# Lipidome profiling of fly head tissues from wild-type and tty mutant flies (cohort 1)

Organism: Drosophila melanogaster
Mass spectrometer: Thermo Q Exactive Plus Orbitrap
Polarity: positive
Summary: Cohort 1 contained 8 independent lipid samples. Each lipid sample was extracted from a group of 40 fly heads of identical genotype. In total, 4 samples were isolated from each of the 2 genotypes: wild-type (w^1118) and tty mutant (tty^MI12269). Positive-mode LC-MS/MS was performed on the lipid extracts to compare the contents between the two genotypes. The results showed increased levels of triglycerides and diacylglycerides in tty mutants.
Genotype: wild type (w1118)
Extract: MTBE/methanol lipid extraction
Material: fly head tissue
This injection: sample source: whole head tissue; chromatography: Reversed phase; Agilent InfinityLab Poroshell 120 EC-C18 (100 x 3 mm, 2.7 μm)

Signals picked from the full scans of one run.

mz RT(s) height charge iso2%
607.481 736 1.5e5 - -
806.941 736 7.9e4 - -
389.418 736 6.6e4 - -
447.347 736 1.9e5 1 -
530.442 736 1.7e5 - -
698.473 736 1.4e5 - -
713.494 736 1.1e5 - -
778.632 736 9.8e4 - -
863.545 736 7.7e4 - -
556.421 736 5.9e4 - -
744.562 737 4.2e5 - -
814.543 737 1.3e5 - -
337.347 737 9.9e4 - -
621.974 737 8.6e4 - -
737.479 737 7.7e4 - -
591.947 737 7.0e4 - -
647.476 737 5.7e4 - -
726.507 737 3.6e5 1 -
383.315 737 1.6e5 - -
779.636 737 9.1e4 - -
417.300 737 8.6e4 - -
791.552 737 8.4e4 - -
663.479 737 8.0e4 - -
650.005 737 7.7e4 - -
304.299 737 7.2e4 - -
464.293 737 7.1e4 - -
384.397 737 5.4e4 - -
551.494 738 3.1e5 - -
488.394 738 2.8e5 - -
412.329 738 1.5e5 - -
385.331 738 1.2e5 - -
544.457 738 9.4e4 - -
351.362 738 8.6e4 - -
1012.641 738 7.0e4 - -
531.445 738 6.5e4 - -
588.447 738 5.2e4 - -
793.498 738 2.8e5 1 -
786.491 738 2.3e5 1 -
878.966 738 9.1e4 2 -
368.360 738 8.5e4 - -
589.567 738 7.2e4 - -
745.565 739 1.9e5 - -
651.507 739 1.4e5 - -
425.362 739 8.3e4 - -
477.355 739 7.0e4 - -
310.310 739 6.5e4 - -
771.517 739 5.4e5 - -
411.326 739 3.9e5 - -
743.483 739 3.1e5 - -
712.490 739 2.4e5 - -
788.525 739 2.2e5 - -
588.507 739 1.3e5 - -
686.888 739 1.1e5 - -
489.398 739 9.7e4 - -
724.681 739 9.6e4 - -
588.554 739 9.5e4 - -
828.477 739 8.2e4 - -
758.569 739 6.3e4 - -
425.399 739 5.0e4 - -
472.400 740 4.4e5 1 -
744.433 740 2.9e5 2 -
812.490 740 1.6e5 - -
537.488 740 1.5e5 - -
848.536 740 9.5e4 - -
516.426 740 8.3e4 - -
343.320 740 8.1e4 - -
732.517 740 8.0e4 - -
447.915 740 7.4e4 - -
388.349 740 7.0e4 - -
413.341 740 6.5e4 - -
705.400 740 1.4e5 - -
725.492 740 1.2e5 - -
437.362 740 1.1e5 - -
746.568 740 8.5e4 - -
484.400 740 8.3e4 - -
473.439 740 6.7e4 - -
366.373 740 6.5e4 - -
885.596 740 6.1e4 - -
730.547 740 6.0e4 - -
420.404 740 6.0e4 - -
809.474 740 5.5e4 - -
442.301 741 1.5e5 - -
500.431 741 7.4e4 - -
874.492 741 6.7e4 - -
652.511 741 6.5e4 - -
695.894 741 5.5e4 - -
704.397 741 3.5e5 2 -
776.544 741 1.6e5 - -
766.559 741 1.4e5 1 -
387.347 742 2.8e5 - -
587.503 742 2.6e5 - -
432.405 742 1.2e5 - -
539.486 742 9.9e4 - -
379.318 742 7.8e4 - -
397.368 742 7.3e4 - -
445.358 742 5.1e4 - -
441.297 742 5.1e5 - -
772.511 742 4.7e5 - -
838.520 742 4.3e5 1 -
790.549 742 4.1e5 - -
649.491 742 3.8e5 - -
724.489 742 2.8e5 - -
341.304 742 2.6e5 1 -
587.551 742 2.1e5 - -
744.487 742 1.5e5 - -
642.436 742 1.4e5 - -
460.399 742 1.3e5 - -
686.387 742 1.3e5 - -
554.342 742 1.1e5 - -
813.494 742 9.9e4 - -
726.422 742 9.3e4 - -
798.526 742 8.9e4 - -
646.525 742 8.3e4 - -
723.508 742 8.0e4 - -
1011.638 742 7.9e4 - -
726.528 742 7.4e4 - -
486.452 742 7.2e4 - -
936.653 742 7.0e4 - -
357.336 742 6.5e4 - -
574.433 742 6.4e4 - -
668.510 742 6.2e4 - -
480.441 742 5.7e4 - -
815.545 742 5.7e4 - -
422.325 742 5.7e4 - -
688.491 743 2.7e5 - -
622.444 743 1.9e5 1 -
409.329 743 1.7e5 1 -
619.480 743 1.4e5 - -
772.548 743 1.2e5 - -
547.520 743 1.0e5 - -
381.373 743 1.0e5 - -
684.460 743 9.1e4 - -
400.378 743 6.8e4 - -
802.559 743 6.4e4 - -
748.512 743 1.4e5 1 -
862.599 743 1.2e5 - -
359.352 743 1.1e5 - -
618.486 743 9.6e4 - -
777.547 743 7.1e4 - -
400.254 743 5.5e4 - -
371.101 743 5.3e4 - -
797.939 744 4.9e5 2 -
690.552 744 1.9e5 1 -
538.483 744 1.6e5 - -
650.495 744 1.4e5 - -
873.489 744 1.2e5 - -
364.357 744 9.8e4 - -
723.919 744 8.2e4 - -
524.407 744 6.9e4 - -
465.377 744 2.7e5 - -
773.515 744 2.3e5 - -
376.378 744 9.7e4 - -
834.568 744 8.8e4 - -
742.538 744 7.7e4 - -
421.322 745 3.9e5 - -
444.355 745 2.2e5 - -
847.603 745 1.4e5 1 -
692.512 745 1.1e5 - -
425.341 745 7.9e4 - -
643.440 745 7.0e4 - -
373.274 745 6.4e4 - -
555.345 745 6.1e4 - -
490.462 745 5.4e4 - -
431.262 745 5.1e4 - -
840.559 745 2.6e5 1 -
752.523 745 2.4e5 1 -
573.430 745 1.7e5 - -
633.888 745 1.2e5 - -
326.342 745 1.2e5 - -
830.575 745 9.8e4 - -
613.470 745 9.3e4 - -
817.578 745 9.1e4 - -
316.126 745 6.3e4 - -
806.438 745 5.4e4 - -
464.292 745 5.4e4 - -
563.503 746 3.2e5 1 -
833.565 746 1.7e5 - -
396.334 746 8.7e4 - -
792.538 746 7.4e4 - -
773.552 746 6.5e4 - -
892.590 746 6.5e4 - -
800.580 746 5.5e4 - -
634.389 747 1.1e5 - -
551.425 747 8.6e4 - -
762.492 747 5.1e5 - -
823.533 747 1.8e5 - -
689.494 747 1.3e5 - -
337.273 747 5.8e4 - -
478.368 748 2.7e5 - -
887.611 748 1.2e5 1 -
450.358 748 1.2e5 - -
918.372 748 1.2e5 1 -
449.912 748 7.9e4 - -
477.369 748 6.3e4 - -
691.510 749 4.4e5 - -
770.502 749 2.4e5 - -
430.389 749 2.3e5 1 -
865.539 749 1.2e5 - -
644.398 749 8.7e4 - -
407.166 749 8.0e4 - -
